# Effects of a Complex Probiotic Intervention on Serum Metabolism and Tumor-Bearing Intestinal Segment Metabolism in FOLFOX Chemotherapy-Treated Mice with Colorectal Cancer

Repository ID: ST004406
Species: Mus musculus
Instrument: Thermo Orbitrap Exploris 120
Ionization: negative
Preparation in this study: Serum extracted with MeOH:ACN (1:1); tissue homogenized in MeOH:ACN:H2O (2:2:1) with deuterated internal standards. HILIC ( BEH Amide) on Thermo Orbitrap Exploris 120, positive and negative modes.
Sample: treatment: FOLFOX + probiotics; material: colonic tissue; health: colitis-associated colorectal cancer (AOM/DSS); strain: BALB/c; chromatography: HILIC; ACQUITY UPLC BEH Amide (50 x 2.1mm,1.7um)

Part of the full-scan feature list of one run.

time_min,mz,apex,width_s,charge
3.82,376.974,3.7e5,3,-
3.82,71.014,3.5e5,5,-
3.82,309.030,3.5e5,4,-
3.82,235.991,3.2e5,4,-
3.82,288.033,3.0e5,4,-
3.82,378.973,2.3e5,3,-
3.82,403.193,1.9e5,3,-
3.82,314.964,1.9e5,3,-
3.82,303.023,1.5e5,4,-
3.82,346.986,1.5e5,4,-
3.82,275.021,1.5e5,3,-
3.83,236.014,1.3e6,7,1
3.83,273.037,7.4e5,3,-
3.83,331.012,2.6e5,4,-
3.83,238.989,2.1e5,7,-
3.84,251.988,5.4e5,8,1
3.84,318.017,4.3e5,8,1
3.84,333.991,2.5e5,7,-
3.84,400.020,1.5e5,7,-
3.84,214.020,1.4e5,7,-
3.86,256.129,2.4e5,3,-
3.86,246.980,1.7e5,12,-
3.86,160.061,1.7e5,6,-
3.86,387.025,1.6e5,12,1
3.86,345.014,1.6e5,11,-
3.87,359.167,2.1e5,3,-
3.87,216.023,1.5e5,10,-
3.88,217.082,6.5e5,4,-
3.88,264.108,3.6e5,4,-
3.88,386.032,2.9e5,3,-
3.88,490.189,1.8e5,3,-
3.89,346.055,1.3e6,5,1
3.89,305.022,2.7e5,12,-
3.89,428.058,2.3e5,4,-
3.90,143.991,4.2e5,10,-
3.90,306.076,4.1e5,10,-
3.90,223.019,3.3e5,13,-
3.90,198.017,2.8e5,3,-
3.90,262.954,2.1e5,12,-
3.90,240.870,1.8e5,7,-
